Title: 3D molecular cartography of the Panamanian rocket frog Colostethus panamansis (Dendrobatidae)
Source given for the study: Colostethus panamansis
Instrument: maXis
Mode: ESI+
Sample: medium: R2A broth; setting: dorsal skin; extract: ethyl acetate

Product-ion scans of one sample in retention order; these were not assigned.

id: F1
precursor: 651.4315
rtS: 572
mz_values: [427.280, 280.217, 330.221, 322.197, 183.158, 308.216, 428.286, 211.157, 419.252, 195.125, 312.214, 212.155, 504.343, 409.270, 225.140, 323.193, 239.155, 326.222, 429.274, 197.144, 159.100, 532.344]
intensity_values: [999, 298, 284, 222, 220, 208, 197, 184, 89, 72, 60, 59, 55, 53, 50, 50, 49, 49, 45, 44, 41, 41]

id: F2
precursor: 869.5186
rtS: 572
mz_values: [344.203, 217.146, 588.337, 345.206, 227.116, 379.223, 498.300, 526.296, 471.254, 589.339, 326.190, 199.120, 245.142, 247.143, 659.378, 288.187, 346.207, 229.135, 218.149, 380.223, 491.281, 499.308]
intensity_values: [999, 354, 319, 249, 225, 154, 143, 139, 116, 96, 89, 78, 58, 50, 49, 46, 44, 40, 40, 35, 32, 32]

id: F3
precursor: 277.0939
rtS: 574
mz_values: [275.296, 257.278, 274.289, 122.077, 156.093, 164.058, 256.283, 107.094, 129.075, 112.033, 120.089, 130.072, 124.095, 108.051, 178.086, 128.114, 187.940, 184.083, 170.047, 201.132, 258.266, 231.260]
intensity_values: [999, 201, 125, 69, 51, 48, 46, 44, 43, 43, 43, 42, 39, 37, 37, 37, 36, 36, 35, 34, 34, 34]

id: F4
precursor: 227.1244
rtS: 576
mz_values: [210.088, 211.094, 184.106, 140.079, 138.097, 185.101, 108.089, 154.115, 105.072, 109.089, 122.063, 152.133, 193.013, 197.078, 195.102, 163.138, 139.096, 141.080, 164.049, 212.027, 105.025, 205.037]
intensity_values: [999, 126, 95, 87, 73, 67, 40, 38, 37, 37, 36, 34, 34, 34, 33, 32, 29, 29, 27, 27, 27, 26]

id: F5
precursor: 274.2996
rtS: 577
mz_values: [256.281, 106.092, 230.264, 257.288, 126.061, 159.097, 128.117, 136.063, 231.132, 163.068, 212.086, 226.132, 176.031, 102.100, 164.066, 126.042, 199.097, 183.074, 116.043, 183.144, 133.112, 201.129]
intensity_values: [999, 468, 334, 325, 198, 165, 156, 153, 150, 142, 142, 137, 126, 125, 121, 117, 117, 116, 114, 113, 112, 111]

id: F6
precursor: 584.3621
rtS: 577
mz_values: [229.169, 120.087, 183.159, 209.106, 181.110, 230.173, 245.143, 263.155, 330.224, 376.244, 148.069, 318.133, 246.150, 261.105, 389.210, 453.235, 538.319, 338.182, 262.105, 345.175, 338.229, 328.185]
intensity_values: [999, 191, 105, 99, 82, 61, 54, 52, 46, 45, 44, 43, 40, 40, 40, 39, 38, 37, 36, 35, 35, 34]

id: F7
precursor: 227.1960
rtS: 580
mz_values: [154.168, 182.166, 114.099, 199.190, 170.112, 155.168, 95.094, 114.047, 97.068, 112.117, 98.065, 195.113, 98.106, 113.044, 134.111, 150.105, 155.092, 126.099, 123.091, 115.107, 167.006, 152.147]
intensity_values: [999, 396, 304, 122, 106, 96, 93, 92, 81, 70, 65, 61, 55, 55, 52, 51, 50, 50, 49, 48, 47, 47]

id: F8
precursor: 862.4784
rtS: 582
mz_values: [263.154, 326.191, 372.177, 471.251, 169.143, 600.294, 443.259, 264.158, 197.140, 588.332, 298.194, 327.192, 601.296, 166.095, 373.185, 589.332, 444.260, 170.147, 472.253, 209.103, 181.108, 374.195]
intensity_values: [999, 510, 343, 242, 214, 204, 152, 136, 130, 106, 99, 90, 74, 73, 69, 57, 54, 52, 49, 45, 45, 44]

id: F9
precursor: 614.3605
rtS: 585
mz_values: [197.140, 243.149, 354.187, 259.109, 241.097, 225.137, 102.061, 198.141, 326.189, 173.106, 483.240, 372.205, 242.100, 213.101, 226.147, 132.113, 231.115, 244.150, 465.230, 201.130, 326.154, 281.135]
intensity_values: [999, 764, 585, 530, 518, 282, 236, 200, 146, 136, 127, 118, 112, 107, 100, 94, 94, 83, 79, 79, 78, 75]

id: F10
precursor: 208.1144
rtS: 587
mz_values: [120.087, 121.088, 103.061, 162.100, 119.090, 163.128, 147.128, 163.110, 154.034, 153.074, 206.130, 112.076, 135.053, 149.125, 180.039, 107.044, 148.094, 164.017, 135.098, 150.096]
intensity_values: [999, 256, 140, 102, 97, 90, 84, 76, 73, 70, 69, 68, 68, 68, 68, 67, 65, 62, 58, 52]

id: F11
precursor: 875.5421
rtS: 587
mz_values: [211.154, 776.454, 136.072, 506.225, 512.271, 404.180, 423.255, 138.069, 348.092, 302.123, 254.101, 409.216, 413.250, 632.298, 167.046, 104.057, 244.137, 217.099, 165.099, 343.229, 575.155, 503.228]
intensity_values: [999, 825, 705, 698, 633, 615, 610, 554, 554, 509, 501, 497, 497, 497, 494, 490, 471, 430, 426, 422, 422, 414]

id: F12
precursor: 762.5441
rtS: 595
mz_values: [229.170, 183.159, 203.120, 439.315, 421.269, 209.134, 506.369, 230.175, 324.214, 534.362, 256.145, 392.242, 760.393, 197.135, 422.274, 465.237, 365.232, 104.060, 136.066, 400.209, 449.149, 183.097]
intensity_values: [999, 404, 183, 179, 178, 172, 171, 158, 156, 120, 116, 116, 114, 107, 105, 101, 98, 89, 89, 83, 83, 81]

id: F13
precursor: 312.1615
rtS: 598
mz_values: [295.127, 156.090, 296.130, 146.067, 312.158, 194.112, 188.079, 168.085, 222.109, 268.142, 223.101, 170.111, 154.073, 189.088, 297.140, 119.053, 133.084, 152.065, 179.113, 267.110, 214.093, 215.995]
intensity_values: [999, 622, 336, 238, 232, 165, 161, 139, 132, 107, 105, 102, 99, 95, 83, 82, 79, 79, 79, 79, 78, 76]

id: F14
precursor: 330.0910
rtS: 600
mz_values: [136.072, 188.084, 299.079, 98.989, 170.068, 313.219, 137.069, 165.119, 284.111, 141.114, 191.140, 216.085, 95.090, 136.130, 300.122, 169.115, 185.140, 245.103, 137.085, 315.244, 95.058, 142.128]
intensity_values: [999, 117, 76, 71, 67, 65, 62, 61, 56, 54, 53, 53, 52, 52, 52, 50, 50, 50, 49, 49, 47, 47]

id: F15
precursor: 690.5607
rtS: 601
mz_values: [549.524, 550.530, 225.142, 265.039, 405.157, 198.101, 551.537, 688.364, 388.237, 314.117, 149.142, 282.302, 313.292, 199.083, 313.086, 254.100, 107.096, 361.181, 687.320, 211.125, 362.232, 253.183]
intensity_values: [999, 852, 172, 143, 133, 129, 128, 125, 118, 115, 113, 108, 108, 106, 106, 103, 102, 102, 102, 100, 98, 97]

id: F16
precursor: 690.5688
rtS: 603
mz_values: [549.524, 550.529, 136.071, 404.163, 109.112, 147.081, 622.069, 229.175, 551.553, 205.137, 280.273, 361.196, 515.230, 239.255, 377.209, 530.273, 215.152, 334.177, 217.158, 345.041, 509.134, 135.108]
intensity_values: [999, 238, 174, 143, 113, 110, 92, 88, 82, 80, 79, 79, 79, 74, 68, 66, 65, 64, 62, 62, 62, 61]

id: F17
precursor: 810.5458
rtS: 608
mz_values: [229.168, 183.162, 469.280, 439.311, 582.363, 211.160, 372.249, 583.369, 226.125, 254.105, 424.234, 372.222, 480.231, 554.353, 229.081, 466.216, 355.221, 480.283, 355.183, 448.235, 644.822, 157.092]
intensity_values: [999, 794, 326, 221, 139, 137, 117, 99, 96, 94, 92, 91, 89, 89, 87, 86, 86, 83, 81, 78, 77, 76]

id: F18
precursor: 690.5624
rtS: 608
mz_values: [549.532, 550.532, 237.238, 551.531, 280.284, 330.093, 611.787, 313.288, 185.115, 419.227, 135.122, 363.206, 376.251, 125.144, 549.674, 314.114, 238.067, 429.242, 99.084, 191.201, 376.214, 511.273]
intensity_values: [999, 222, 103, 91, 73, 63, 59, 56, 53, 53, 51, 50, 50, 48, 48, 48, 46, 46, 45, 44, 44, 44]

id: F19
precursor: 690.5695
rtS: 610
mz_values: [549.525, 550.533, 121.112, 109.110, 136.067, 135.125, 97.109, 282.297, 244.120, 280.286, 237.246, 263.141, 551.545, 134.057, 688.367, 96.093, 214.064, 330.087, 343.173, 269.089, 371.227, 372.189]
intensity_values: [999, 411, 104, 95, 87, 83, 81, 76, 68, 67, 67, 62, 54, 52, 51, 50, 50, 49, 49, 47, 47, 47]

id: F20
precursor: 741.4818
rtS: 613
mz_values: [380.189, 283.131, 255.130, 493.280, 417.170, 381.198, 227.137, 284.159, 245.107, 284.133, 494.298, 382.201, 231.176, 465.301, 331.178, 427.253, 330.099, 329.134, 435.247, 283.177, 306.119, 406.163]
intensity_values: [999, 910, 334, 246, 175, 165, 116, 105, 104, 100, 94, 80, 60, 58, 57, 54, 51, 51, 51, 50, 50, 48]

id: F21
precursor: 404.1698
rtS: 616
mz_values: [136.071, 213.028, 98.994, 361.212, 119.043, 182.123, 115.053, 171.087, 268.144, 282.160, 191.194, 283.283, 171.126, 229.124, 110.113, 171.033, 231.165, 197.091, 227.124, 111.084, 169.113, 111.049]
intensity_values: [999, 169, 107, 53, 43, 41, 40, 38, 38, 38, 37, 37, 35, 35, 35, 35, 35, 34, 34, 34, 33, 33]

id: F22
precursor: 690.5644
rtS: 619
mz_values: [549.533, 550.535, 551.537, 311.282, 237.237, 135.131, 282.307, 280.272, 428.269, 296.124, 275.118, 121.110, 330.078, 386.179, 229.128, 152.067, 239.253, 109.107, 633.684, 313.310, 254.104, 280.299]
intensity_values: [999, 458, 166, 80, 69, 50, 47, 47, 37, 36, 35, 35, 34, 34, 33, 33, 33, 32, 31, 31, 30, 30]

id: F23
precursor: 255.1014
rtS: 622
mz_values: [227.099, 181.089, 209.087, 182.090, 154.081, 228.105, 210.084, 155.072, 123.090, 164.059, 168.126, 167.131, 237.087, 145.042, 212.094, 143.090, 255.101, 228.055, 214.146, 156.046, 229.100, 138.028]
intensity_values: [999, 944, 345, 186, 152, 152, 88, 76, 76, 60, 56, 49, 48, 46, 46, 45, 45, 45, 45, 43, 43, 42]

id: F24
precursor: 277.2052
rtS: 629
mz_values: [235.186, 179.122, 236.191, 219.161, 205.091, 180.123, 233.086, 217.181, 251.103, 181.113, 159.131, 217.214, 220.158, 110.072, 129.081, 117.079, 101.045, 237.207]
intensity_values: [999, 179, 158, 86, 66, 52, 43, 35, 28, 26, 24, 22, 22, 22, 22, 21, 21, 21]

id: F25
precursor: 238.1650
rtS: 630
mz_values: [178.140, 136.125, 179.144, 148.084, 109.075, 123.055, 117.082, 162.109, 154.095, 194.097, 150.138, 165.065, 134.110, 107.083, 135.080, 111.052, 143.095, 185.045, 147.082, 151.054, 129.080, 219.117]
intensity_values: [999, 265, 199, 179, 102, 92, 91, 60, 57, 56, 49, 48, 46, 43, 43, 42, 41, 40, 39, 37, 37, 34]

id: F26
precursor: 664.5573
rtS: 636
mz_values: [437.230, 523.518, 524.528, 136.074, 438.238, 525.528, 622.088, 221.104, 123.131, 244.154, 349.238, 192.080, 285.273, 479.361, 335.241, 220.045, 125.102, 342.078, 185.074, 222.251, 339.230, 370.276]
intensity_values: [999, 989, 374, 228, 215, 155, 125, 111, 109, 106, 97, 93, 92, 92, 86, 83, 82, 79, 77, 75, 75, 75]

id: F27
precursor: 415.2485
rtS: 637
mz_values: [119.095, 135.093, 107.094, 120.098, 133.079, 117.081, 105.074]
intensity_values: [999, 137, 131, 89, 31, 24, 21]

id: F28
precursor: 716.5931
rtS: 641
mz_values: [577.576, 575.558, 576.560, 578.586, 265.270, 579.576, 404.189, 339.309, 297.143, 455.199, 335.200, 445.212, 112.135, 244.132, 423.996, 280.139, 714.388, 187.115, 274.053, 130.064, 437.251, 198.145]
intensity_values: [999, 740, 440, 193, 168, 163, 139, 134, 120, 119, 117, 110, 105, 99, 99, 97, 93, 86, 85, 85, 84, 83]

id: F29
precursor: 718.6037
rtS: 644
mz_values: [575.557, 577.571, 578.574, 576.554, 313.304, 579.577, 121.109, 310.183, 237.125, 96.126, 369.264, 387.216, 352.156, 308.325, 435.101, 210.157, 311.284, 113.140, 230.101, 236.183, 345.179, 444.298]
intensity_values: [999, 922, 611, 410, 176, 148, 121, 116, 100, 99, 97, 97, 92, 89, 88, 84, 82, 81, 79, 79, 79, 79]

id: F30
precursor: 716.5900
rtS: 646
mz_values: [577.571, 575.551, 578.573, 576.560, 445.207, 97.110, 265.277, 229.177, 164.009, 111.126, 714.425, 579.565, 549.549, 266.276, 135.130, 197.044, 135.084, 306.135, 137.140, 327.161, 339.326, 237.248]
intensity_values: [999, 536, 484, 383, 101, 100, 89, 84, 81, 78, 76, 72, 65, 63, 58, 57, 56, 55, 55, 54, 54, 53]

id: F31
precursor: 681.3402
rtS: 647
mz_values: [681.336, 538.545, 679.521, 537.536, 635.335, 622.087, 195.081, 591.336, 337.271, 589.317, 299.284, 678.511, 525.314, 679.394, 352.070, 164.129, 545.114, 634.367, 678.439, 113.071, 476.210, 678.352]
intensity_values: [999, 167, 134, 103, 80, 76, 75, 73, 67, 65, 63, 63, 62, 61, 54, 53, 53, 53, 53, 52, 52, 52]

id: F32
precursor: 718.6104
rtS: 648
mz_values: [575.556, 577.578, 578.579, 576.561, 308.319, 175.122, 265.283, 280.289, 579.564, 123.137, 121.111, 221.260, 95.094, 388.209, 339.311, 247.256, 343.230, 450.279, 237.237, 427.231, 299.160, 350.048]
intensity_values: [999, 963, 406, 342, 184, 144, 118, 113, 101, 94, 93, 92, 90, 87, 84, 82, 82, 82, 81, 81, 80, 78]

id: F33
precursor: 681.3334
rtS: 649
mz_values: [681.342, 538.543, 537.543, 173.098, 591.343, 592.307, 369.275, 679.514, 591.312, 313.308, 622.109, 636.319, 301.149, 442.236, 365.227, 99.092, 229.181, 437.275, 539.505, 97.070, 678.511, 399.261]
intensity_values: [999, 127, 103, 101, 87, 86, 80, 77, 69, 67, 66, 64, 62, 61, 60, 58, 56, 56, 56, 55, 53, 52]

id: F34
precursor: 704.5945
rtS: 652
mz_values: [563.556, 564.559, 565.581, 135.129, 566.569, 212.124, 123.129, 239.254, 662.325, 565.517, 257.216, 119.094, 123.056, 294.307, 238.239, 256.150, 173.039, 335.256, 392.286, 261.081, 95.091, 374.191]
intensity_values: [999, 319, 197, 130, 114, 113, 108, 107, 98, 98, 84, 79, 79, 79, 78, 78, 77, 75, 74, 72, 71, 68]

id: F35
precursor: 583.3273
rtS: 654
mz_values: [241.151, 377.215, 338.137, 136.085, 309.183, 229.071, 214.148, 133.116, 235.115, 250.027, 565.295, 321.287, 302.204, 271.107, 294.062, 137.069, 537.297, 496.229, 227.059, 269.165, 298.174, 123.093]
intensity_values: [999, 841, 777, 707, 707, 684, 666, 619, 619, 619, 607, 578, 567, 555, 555, 549, 549, 537, 532, 532, 532, 526]

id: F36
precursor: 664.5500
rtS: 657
mz_values: [523.522, 524.534, 525.542, 211.232, 622.100, 239.261, 136.081, 285.261, 240.267, 313.299, 351.244, 254.271, 526.548, 111.097, 380.194, 662.291, 321.257, 170.073, 337.201, 553.278, 241.034, 190.092]
intensity_values: [999, 441, 134, 99, 92, 77, 69, 69, 52, 49, 46, 46, 37, 35, 34, 34, 33, 33, 33, 31, 30, 30]

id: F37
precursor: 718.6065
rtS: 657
mz_values: [577.572, 575.556, 578.579, 576.563, 579.580, 265.276, 121.114, 308.321, 95.095, 149.150, 580.594, 165.176, 339.316, 280.288, 282.303, 399.229, 267.127, 239.270, 348.174, 123.131, 309.335, 346.037]
intensity_values: [999, 458, 418, 341, 180, 92, 91, 85, 84, 72, 71, 67, 55, 53, 49, 48, 45, 45, 44, 41, 41, 41]

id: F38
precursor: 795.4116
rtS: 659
mz_values: [795.422, 749.406, 705.415, 750.397, 545.309, 703.402, 367.172, 659.399, 174.103, 550.534, 420.143, 195.097, 226.099, 393.100, 283.196, 523.209, 507.171, 437.235, 599.237, 115.082, 517.070, 327.107]
intensity_values: [999, 114, 110, 71, 62, 62, 59, 57, 56, 55, 55, 50, 49, 49, 49, 49, 48, 47, 47, 46, 46, 45]

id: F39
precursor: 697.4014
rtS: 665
mz_values: [552.557, 99.062, 351.255, 399.215, 678.773, 601.258, 694.464, 105.088, 695.309, 233.220, 349.278, 537.554, 695.448, 120.976, 221.139, 280.192, 381.212, 360.163, 360.254, 201.150, 232.064, 199.165]
intensity_values: [999, 952, 944, 928, 889, 874, 874, 850, 835, 819, 819, 819, 819, 804, 757, 749, 749, 741, 741, 725, 725, 710]

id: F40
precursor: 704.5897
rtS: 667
mz_values: [563.558, 564.553, 561.526, 565.577, 137.145, 407.227, 116.086, 355.100, 565.529, 563.660, 302.206, 277.221, 266.981, 149.137, 310.162, 237.165, 225.148, 393.247, 428.112, 282.151, 109.108, 209.109]
intensity_values: [999, 550, 288, 193, 142, 135, 118, 118, 107, 104, 103, 99, 97, 97, 96, 92, 90, 87, 83, 81, 80, 80]

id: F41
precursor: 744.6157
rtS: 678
mz_values: [603.596, 604.600, 605.611, 265.284, 247.270, 308.327, 139.164, 164.021, 97.109, 247.148, 684.380, 243.106, 419.292, 578.595, 95.098, 137.147, 199.190, 175.119, 322.149, 261.156, 324.196, 441.683]
intensity_values: [999, 548, 235, 181, 145, 97, 65, 65, 65, 60, 56, 55, 54, 54, 50, 50, 50, 49, 49, 48, 48, 47]

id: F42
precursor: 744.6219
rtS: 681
mz_values: [603.604, 604.601, 605.595, 265.278, 742.590, 577.594, 185.149, 164.030, 262.179, 346.129, 300.144, 266.282, 253.127, 95.093, 193.062, 240.100, 606.624, 741.375, 309.335, 435.285, 529.239, 381.240]
intensity_values: [999, 292, 116, 83, 66, 66, 62, 58, 56, 56, 49, 48, 48, 47, 46, 45, 45, 45, 45, 44, 43, 42]

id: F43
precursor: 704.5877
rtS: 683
mz_values: [563.564, 564.570, 565.579, 561.554, 237.248, 325.311, 97.109, 239.261, 95.097, 355.116, 564.503, 311.301, 301.097, 351.225, 122.985, 135.134, 463.247, 375.161, 356.106, 299.006, 301.152, 329.146]
intensity_values: [999, 523, 389, 195, 109, 95, 76, 75, 71, 70, 69, 68, 63, 63, 62, 59, 58, 57, 57, 56, 55, 55]

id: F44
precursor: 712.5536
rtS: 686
mz_values: [575.571, 549.561, 571.528, 120.978, 164.027, 669.514, 265.279, 712.556, 339.328, 107.099, 550.563, 219.235, 576.557, 572.522, 237.135, 163.169, 670.526, 121.106, 280.294, 237.236, 95.090, 161.125]
intensity_values: [999, 173, 161, 157, 138, 120, 115, 104, 76, 62, 56, 54, 45, 45, 44, 42, 42, 38, 37, 34, 32, 32]

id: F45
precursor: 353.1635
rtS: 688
mz_values: [175.106, 189.123, 309.185, 291.168, 173.123, 159.110, 308.170, 186.136, 307.196, 245.157, 178.110, 147.117, 263.168, 223.120, 176.107, 207.119, 351.211, 174.125, 307.253, 217.121, 227.122, 162.131]
intensity_values: [999, 137, 130, 121, 112, 82, 78, 71, 70, 66, 63, 61, 56, 55, 54, 51, 50, 49, 45, 45, 45, 42]

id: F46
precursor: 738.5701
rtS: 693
mz_values: [164.024, 597.547, 575.561, 695.537, 577.569, 120.979, 697.548, 598.556, 735.547, 599.563, 696.536, 576.570, 735.504, 343.225, 600.581, 97.112, 578.557, 177.010, 141.077, 441.281, 240.153, 332.161]
intensity_values: [999, 588, 406, 404, 262, 249, 228, 202, 180, 137, 131, 116, 103, 101, 100, 86, 86, 85, 84, 83, 83, 83]

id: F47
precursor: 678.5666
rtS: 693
mz_values: [537.549, 538.554, 591.347, 551.406, 270.272, 332.172, 663.542, 607.472, 535.535, 175.152, 495.322, 291.258, 211.106, 247.150, 111.095, 393.357, 355.172, 651.290, 182.060, 331.168, 412.115, 173.107]
intensity_values: [999, 386, 184, 119, 118, 112, 100, 96, 91, 84, 82, 78, 71, 71, 68, 68, 67, 67, 65, 65, 64, 62]

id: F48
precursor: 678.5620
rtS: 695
mz_values: [537.555, 538.556, 591.345, 539.555, 418.268, 225.242, 313.157, 535.537, 369.731, 339.152, 551.402, 379.256, 675.535, 281.062, 191.198, 410.337, 209.143, 173.106, 270.266, 322.109, 472.250, 552.388]
intensity_values: [999, 292, 164, 127, 114, 111, 106, 104, 99, 97, 96, 90, 89, 87, 86, 86, 84, 80, 79, 78, 76, 76]

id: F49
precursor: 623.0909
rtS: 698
mz_values: [540.070, 478.046, 558.084, 394.012, 476.047, 416.028, 456.043, 414.018, 541.070, 331.994, 458.034, 274.962, 352.001, 354.000, 329.997, 289.978, 290.959, 247.956, 374.001, 269.970, 396.015, 287.983]
intensity_values: [999, 556, 352, 264, 236, 195, 161, 146, 134, 128, 116, 91, 86, 83, 75, 70, 69, 61, 58, 58, 57, 54]

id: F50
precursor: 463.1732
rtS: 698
mz_values: [299.098, 225.071, 223.091, 300.099, 281.086, 226.070, 285.046, 227.068, 301.092, 167.071, 283.067, 209.029, 269.006, 207.052, 224.092, 211.050, 371.158, 297.131, 355.104, 303.054, 356.108, 193.041]
intensity_values: [999, 903, 503, 323, 232, 190, 157, 150, 121, 98, 84, 73, 60, 58, 55, 54, 51, 50, 50, 48, 48, 44]

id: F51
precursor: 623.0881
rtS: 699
mz_values: [540.070, 478.045, 558.080, 394.023, 476.052, 456.043, 414.028, 416.020, 541.072, 331.997, 287.986, 289.977, 396.016, 352.001, 392.030, 559.088, 267.972, 353.999, 477.051, 395.020, 479.045, 290.963]
intensity_values: [999, 482, 403, 252, 243, 220, 218, 170, 145, 133, 76, 73, 62, 60, 58, 57, 48, 48, 47, 44, 44, 43]

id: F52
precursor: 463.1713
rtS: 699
mz_values: [225.067, 299.096, 227.051, 167.076, 223.089, 281.075, 300.098, 355.103, 286.051, 301.089, 243.097, 461.352, 208.062, 311.244, 226.068, 405.227, 285.042, 301.059, 149.054, 127.042, 282.089, 295.270]
intensity_values: [999, 956, 266, 198, 194, 183, 163, 133, 115, 105, 102, 101, 99, 92, 86, 83, 80, 71, 70, 69, 67, 67]

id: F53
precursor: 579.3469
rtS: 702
mz_values: [301.176, 216.160, 302.172, 233.025, 245.122, 517.327, 189.040, 319.199, 303.102, 121.059, 172.027, 441.213, 242.223, 544.351, 107.026, 215.012, 237.161, 237.212, 237.115, 449.392, 279.245, 227.163]
intensity_values: [999, 107, 105, 104, 97, 97, 92, 88, 86, 83, 82, 82, 81, 80, 79, 75, 74, 68, 67, 67, 66, 66]

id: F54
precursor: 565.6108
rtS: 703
mz_values: [310.345, 282.314, 299.342, 281.330, 327.374, 311.349, 300.341, 283.314, 477.275, 309.366, 291.186, 563.439, 562.486, 563.636, 563.486, 243.105, 190.099, 170.090, 177.130, 130.068, 123.056, 269.179]
intensity_values: [999, 891, 348, 316, 242, 237, 181, 165, 142, 140, 103, 94, 90, 89, 82, 75, 73, 72, 70, 70, 67, 66]

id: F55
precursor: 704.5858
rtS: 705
mz_values: [563.574, 564.568, 565.587, 355.122, 223.089, 237.256, 359.072, 371.154, 294.305, 701.623, 235.120, 97.113, 295.157, 111.131, 123.131, 566.582, 222.148, 459.345, 361.329, 561.551, 195.189, 451.320]
intensity_values: [999, 515, 127, 120, 113, 87, 85, 78, 76, 69, 68, 61, 58, 57, 56, 56, 55, 54, 52, 52, 50, 49]

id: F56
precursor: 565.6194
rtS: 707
mz_values: [282.313, 310.349, 299.341, 327.379, 283.316, 311.348, 281.332, 328.375, 300.355, 309.368, 563.466, 211.157, 563.383, 173.095, 215.137, 287.137, 221.148, 281.165, 502.319, 333.204, 245.114, 111.048]
intensity_values: [999, 923, 279, 220, 206, 169, 154, 92, 86, 85, 72, 64, 62, 61, 58, 52, 50, 50, 48, 48, 47, 45]

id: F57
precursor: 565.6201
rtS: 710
mz_values: [282.314, 310.350, 311.346, 283.319, 327.379, 309.366, 281.332, 299.341, 328.378, 312.353, 284.319, 139.886, 518.365, 118.100, 171.059, 271.206, 362.217, 563.403, 563.347, 562.388, 179.120, 253.006]
intensity_values: [999, 669, 293, 225, 191, 165, 159, 145, 71, 65, 56, 48, 44, 43, 41, 40, 40, 40, 39, 39, 38, 38]

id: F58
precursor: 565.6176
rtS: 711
mz_values: [310.351, 282.313, 299.345, 311.350, 327.373, 309.369, 281.333, 283.320, 335.212, 477.279, 284.326, 122.124, 562.476, 300.344, 311.304, 521.287, 520.371, 547.656, 127.167, 271.153, 289.313, 141.071]
intensity_values: [999, 995, 280, 252, 161, 119, 114, 99, 64, 63, 53, 45, 43, 36, 36, 36, 35, 35, 34, 33, 33, 32]

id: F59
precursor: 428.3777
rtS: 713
mz_values: [319.347, 304.227, 122.043, 123.057, 224.113, 203.128, 208.214, 277.071, 149.184, 367.071, 207.138, 174.998, 97.115, 257.116, 271.198, 309.280, 155.162, 390.221, 245.185, 137.125, 315.220, 411.161]
intensity_values: [999, 848, 804, 792, 729, 704, 691, 672, 666, 660, 634, 622, 616, 603, 603, 597, 590, 565, 559, 553, 553, 553]

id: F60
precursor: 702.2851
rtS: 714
mz_values: [563.582, 299.097, 355.119, 359.068, 564.570, 285.045, 356.119, 223.089, 357.114, 429.141, 225.068, 95.096, 360.077, 430.143, 123.132, 561.551, 371.159, 565.587, 371.131, 281.078, 311.299, 269.010]
intensity_values: [999, 977, 741, 719, 441, 409, 357, 332, 328, 315, 272, 259, 230, 220, 210, 178, 171, 164, 160, 151, 150, 142]

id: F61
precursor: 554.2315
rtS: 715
mz_values: [355.114, 225.072, 299.103, 285.047, 223.090, 356.115, 357.113, 551.709, 226.071, 301.096, 224.098, 552.713, 286.044, 296.300, 300.102, 227.061, 359.079, 371.148, 269.006, 281.086, 360.078, 97.082]
intensity_values: [999, 794, 637, 630, 550, 408, 366, 301, 248, 197, 171, 164, 161, 152, 131, 130, 127, 116, 108, 104, 103, 93]

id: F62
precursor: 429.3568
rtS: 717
mz_values: [137.089, 170.082, 387.232, 109.134, 125.087, 223.137, 300.179, 135.073, 197.075, 149.149, 145.112, 383.238, 205.222, 123.121, 313.224, 157.031, 195.099, 267.205, 319.371, 310.190, 373.307, 153.069]
intensity_values: [999, 800, 725, 651, 597, 518, 497, 489, 477, 472, 468, 452, 435, 423, 414, 398, 394, 385, 385, 381, 377, 369]

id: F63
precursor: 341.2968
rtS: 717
mz_values: [339.291, 135.090, 112.043, 221.120, 109.114, 95.095, 250.111, 173.144, 179.163, 160.135, 241.126, 248.206, 296.191, 189.114, 251.285, 211.121, 227.076, 121.110, 267.221, 208.084, 251.114, 224.130]
intensity_values: [999, 833, 686, 647, 602, 570, 570, 564, 551, 538, 538, 532, 532, 519, 519, 500, 493, 487, 474, 461, 455, 448]
